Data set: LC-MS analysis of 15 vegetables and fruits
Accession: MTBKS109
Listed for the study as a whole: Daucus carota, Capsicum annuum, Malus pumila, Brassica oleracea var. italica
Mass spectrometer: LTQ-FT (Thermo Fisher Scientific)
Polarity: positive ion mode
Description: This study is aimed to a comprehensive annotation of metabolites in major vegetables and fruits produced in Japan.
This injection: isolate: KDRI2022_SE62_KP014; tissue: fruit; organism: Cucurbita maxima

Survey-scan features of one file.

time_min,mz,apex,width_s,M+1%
75.07,335.258,2.8e4,24,22
75.07,345.282,1.3e4,144,-
75.07,458.265,1.2e4,21,-
75.07,278.128,1.1e4,24,-
75.07,967.419,7.8e3,35,-
75.07,476.152,4.0e3,13,-
75.07,413.235,3.3e3,47,-
75.07,327.216,3.2e3,22,-
75.07,392.278,3.2e3,39,-
75.12,249.206,1.9e4,295,-
75.12,675.748,1.9e4,84,-
75.12,498.260,1.3e4,21,-
75.12,751.768,6.8e3,50,-
75.12,383.259,5.9e3,67,-
75.12,450.227,5.1e3,13,-
75.12,749.421,3.5e3,32,-
75.17,847.060,6.9e3,44,-
75.17,839.162,6.1e3,97,-
75.17,266.232,4.6e3,45,-
75.22,480.271,5.8e3,28,-
75.35,383.258,7.9e3,59,-
75.35,339.235,5.3e3,188,-
75.35,287.222,3.9e3,129,-
75.41,452.276,9.0e3,21,-
75.46,207.159,4.4e3,136,-
75.46,382.245,4.1e3,120,-
75.46,250.209,3.1e3,51,-
75.51,408.278,4.6e3,68,-
75.51,390.268,4.1e3,42,-
75.51,228.196,3.6e3,17,-
75.68,426.286,3.5e3,23,-
75.72,464.276,8.1e3,22,-
75.78,295.225,4.9e3,59,-
75.83,333.299,3.4e3,32,-
75.83,435.251,3.4e3,33,-
75.89,512.272,5.4e3,42,-
75.94,641.349,1.3e4,34,-
75.94,257.193,4.6e3,125,-
76.00,394.298,3.3e3,63,-
76.05,281.248,4.3e3,46,-
76.05,450.270,3.3e3,27,-
76.13,640.344,4.0e4,38,-
76.13,517.337,3.3e4,24,-
76.13,337.274,1.4e4,16,-
76.13,367.158,1.3e4,16,-
76.13,359.171,1.2e4,24,-
76.13,263.236,9.8e3,21,-
76.20,325.211,4.4e3,67,-
76.27,402.357,5.2e4,17,-
76.27,354.318,5.0e3,157,-
76.27,283.262,4.2e3,60,-
76.34,959.674,8.3e3,135,-
76.34,518.448,7.1e3,22,-
76.34,518.175,5.0e3,26,-
76.34,492.274,4.3e3,26,-
76.42,540.305,3.9e4,22,-
76.42,556.279,2.0e4,26,-
76.42,278.639,1.2e4,26,-
76.42,674.481,1.1e4,46,-
76.42,545.284,1.1e4,22,-
76.42,671.962,1.1e4,164,-
76.42,184.073,7.8e3,22,-
76.42,518.549,4.3e3,18,-
76.42,196.017,3.4e3,92,-
76.50,748.641,1.4e4,72,-
76.50,751.766,6.5e3,59,-
76.56,223.096,1.8e4,21,-
76.56,177.054,1.7e4,25,-
76.63,1018.551,1.2e4,22,-
76.71,361.277,4.5e3,132,-
76.76,452.276,3.5e4,23,-
76.76,293.211,4.6e3,59,-
76.88,608.282,7.5e3,26,-
76.88,390.303,6.9e3,214,-
76.88,508.312,3.4e3,30,-
76.95,373.240,6.7e3,159,-
76.95,364.269,6.0e3,47,-
76.95,363.294,3.1e3,44,-
77.02,468.307,2.0e4,26,-
77.02,327.008,1.9e4,30,-
77.02,329.005,1.7e4,37,-
77.02,331.002,7.2e3,23,-
77.02,506.324,6.3e3,29,-
77.02,383.259,5.7e3,56,-
77.11,360.261,4.3e3,112,-
77.11,369.222,3.7e3,37,-
77.19,329.288,5.3e3,85,-
77.26,381.243,1.2e4,55,29
77.26,438.338,1.0e4,23,-
77.26,377.289,3.7e3,44,-
77.26,435.251,3.5e3,52,-
77.32,397.218,6.6e3,68,-
77.32,413.233,3.3e3,29,-
77.38,279.232,3.5e3,34,-
77.49,717.345,3.7e4,20,-
77.49,297.242,6.1e3,132,-
77.55,517.337,4.4e4,21,-
77.62,661.377,1.8e4,16,-
77.62,263.237,1.2e4,17,-
77.70,843.091,2.5e4,37,-
